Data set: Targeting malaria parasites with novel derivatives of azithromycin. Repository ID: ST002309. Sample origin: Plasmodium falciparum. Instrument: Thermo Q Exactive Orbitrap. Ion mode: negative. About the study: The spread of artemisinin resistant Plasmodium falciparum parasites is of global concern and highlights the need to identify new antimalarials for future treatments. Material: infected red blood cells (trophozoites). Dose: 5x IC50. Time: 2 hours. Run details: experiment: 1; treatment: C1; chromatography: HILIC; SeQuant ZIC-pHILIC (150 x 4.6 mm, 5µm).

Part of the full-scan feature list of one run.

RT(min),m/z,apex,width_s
4.65,154.087,1.8e5,5
4.65,316.167,1.8e5,5
4.65,112.986,1.3e5,5
4.65,189.113,1.3e5,6
4.65,182.010,6.2e4,17
4.65,281.103,5.6e4,5
4.67,157.087,2.0e5,7
4.67,171.066,1.7e5,5
4.67,193.051,1.4e5,6
4.67,411.274,1.4e5,6
4.67,241.145,1.3e5,6
4.67,169.087,1.3e5,5
4.67,145.087,1.2e5,10
4.67,135.045,4.7e4,17
4.69,468.247,3.0e5,4
4.69,597.387,2.7e5,4
4.69,254.698,2.4e5,6
4.69,669.339,2.2e5,4
4.69,187.098,2.1e5,6
4.69,143.071,2.1e5,5
4.69,185.082,1.8e5,4
4.69,459.247,1.6e5,5
4.69,535.312,1.6e5,4
4.69,227.129,1.5e5,4
4.69,238.072,1.3e5,4
4.69,159.103,1.2e5,7
4.69,656.304,1.2e5,5
4.69,226.109,1.2e5,4
4.69,575.292,9.6e4,3
4.69,438.236,8.7e4,5
4.69,257.103,4.9e4,6
4.69,131.071,4.3e4,8
4.70,233.103,2.5e5,4
4.70,1096.472,2.4e5,3
4.70,261.138,2.3e5,16
4.70,413.241,2.1e5,6
4.70,496.218,2.1e5,4
4.70,366.215,2.1e5,5
4.70,247.112,2.0e5,6
4.70,362.173,1.9e5,4
4.70,170.082,1.8e5,9
4.70,288.156,1.8e5,12
4.70,665.327,1.8e5,4
4.70,381.178,1.7e5,4
4.70,342.204,1.7e5,4
4.70,460.219,1.7e5,3
4.70,536.237,1.6e5,5
4.70,173.082,1.5e5,3
4.70,626.295,1.3e5,5
4.70,215.092,1.2e5,6
4.70,201.077,6.6e4,5
4.70,159.066,6.3e4,6
4.70,469.279,4.2e4,4
4.70,203.092,4.1e4,9
4.72,185.106,2.6e5,6
4.72,364.820,2.6e5,5
4.72,201.125,1.7e5,21
4.72,763.365,1.3e5,6
4.72,172.098,9.6e4,8
4.72,287.162,9.4e4,11
4.72,271.167,4.0e4,6
4.73,224.166,2.6e5,15
4.73,190.055,1.3e5,17
4.73,225.184,1.2e5,10
4.73,440.252,9.7e4,4
4.73,749.539,8.8e4,7
4.73,689.497,7.7e4,7
4.73,236.105,7.4e4,8
4.73,120.046,7.3e4,7
4.73,140.072,3.7e4,8
4.75,143.035,9.3e4,28
4.75,263.135,8.8e4,5
4.75,225.197,7.5e4,6
4.75,217.108,6.2e4,6
4.76,750.544,7.7e4,5
4.76,152.072,4.9e4,8
4.78,187.061,5.5e4,7
4.79,258.242,5.2e4,11
4.81,845.612,1.8e5,19
4.81,670.493,6.4e4,16
4.81,112.015,5.2e4,4
4.81,772.524,5.2e4,9
4.81,452.282,3.5e4,9
4.82,169.098,2.6e5,73
4.82,123.902,1.4e5,38
4.82,125.900,1.0e5,31
4.82,932.584,6.0e4,12
4.84,695.510,1.4e5,18
4.84,907.606,8.1e4,18
4.84,93.737,6.8e4,13
4.84,874.676,6.0e4,15
4.84,167.058,5.6e4,15
4.84,749.535,5.1e4,10
4.84,788.534,4.9e4,14
4.84,189.077,4.7e4,12
4.84,132.868,4.5e4,5
4.84,376.279,4.5e4,11
4.84,365.247,4.4e4,7
4.86,1010.518,7.4e4,15
4.86,145.984,7.2e4,9
4.86,699.499,6.7e4,17
4.86,879.584,6.4e4,6
4.86,129.056,5.7e4,6
4.86,722.513,5.2e4,8
4.86,156.067,4.3e4,11
4.87,96.988,7.2e4,13
4.87,543.393,4.2e4,7
4.87,207.150,4.1e4,13
4.89,231.135,5.3e4,26
4.89,728.525,5.1e4,12
4.89,841.542,4.1e4,14
4.90,255.189,1.1e5,9
4.90,414.286,7.1e4,7
4.92,949.570,5.1e4,8
4.92,751.549,4.4e4,7
4.93,798.491,3.6e4,14
4.95,764.572,6.7e4,10
4.95,469.340,4.5e4,13
4.97,128.035,7.5e4,54
4.97,168.050,5.1e4,54
4.97,137.036,4.3e4,17
4.97,866.557,4.0e4,6
4.97,663.520,3.7e4,11
4.97,482.025,3.5e4,10
4.98,903.543,3.7e4,4
4.98,103.015,3.5e4,17
5.00,105.936,6.0e4,33
5.00,290.030,5.1e4,4
5.01,154.037,7.3e4,52
5.01,377.983,4.6e4,34
5.01,116.935,4.5e4,8
5.06,412.221,5.6e4,16
5.08,473.860,6.3e4,6
5.08,255.255,5.6e4,9
5.09,206.047,8.9e4,140
5.09,529.271,6.7e4,14
5.11,613.390,2.7e5,22
5.12,155.021,7.8e4,43
5.12,675.390,7.3e4,25
5.14,114.936,6.6e4,30
5.14,442.863,4.1e4,7
5.16,116.929,1.3e5,152
5.16,614.393,8.2e4,21
5.17,250.037,9.0e4,87
5.17,267.147,7.3e4,19
5.17,290.030,4.7e4,5
5.17,416.842,3.5e4,5
5.20,96.988,8.6e4,14
5.25,185.028,9.8e4,40
5.25,170.997,9.5e4,46
5.25,469.340,5.1e4,19
5.30,267.114,3.8e4,23
5.30,255.285,3.7e4,6
5.31,255.189,3.7e4,10
5.35,208.954,3.5e4,5
5.35,119.050,3.5e4,11
5.38,758.764,3.5e4,8
5.47,764.520,5.6e4,25
5.52,829.592,3.8e4,17
5.54,686.280,4.7e4,13
5.54,860.048,3.5e4,7
5.57,773.535,4.0e4,11
5.59,754.082,5.5e4,11
5.64,524.870,4.3e4,4
5.65,749.761,7.3e4,26
5.67,860.047,3.8e4,8
5.70,719.264,6.6e4,25
5.70,673.481,4.4e4,6
5.70,408.855,3.9e4,15
5.72,613.298,7.3e4,11
5.72,1116.640,5.7e4,14
5.72,417.976,3.9e4,12
5.72,391.209,3.6e4,8
5.73,283.119,1.7e5,41
5.73,215.140,9.1e4,11
5.73,101.989,7.3e4,126
5.73,454.232,4.3e4,6
5.73,135.045,3.9e4,24
5.75,171.012,1.7e5,45
5.75,474.236,1.4e5,9
5.75,190.054,8.4e4,18
5.75,813.735,6.3e4,24
5.75,236.614,5.2e4,4
5.75,136.041,3.6e4,19
5.77,375.031,8.4e4,18
5.77,420.878,6.0e4,14
5.77,290.030,4.8e4,41
5.78,800.771,5.4e4,15
5.78,792.242,5.2e4,7
5.78,1142.617,4.6e4,6
5.80,780.757,8.0e4,4
5.80,833.742,6.1e4,11
5.82,348.388,2.2e5,114
5.82,186.972,6.3e4,8
5.82,905.557,4.9e4,5
5.82,825.227,4.9e4,27
5.82,992.690,4.7e4,22
5.82,972.682,4.5e4,15
5.82,1089.636,4.1e4,4
5.82,375.870,4.0e4,4
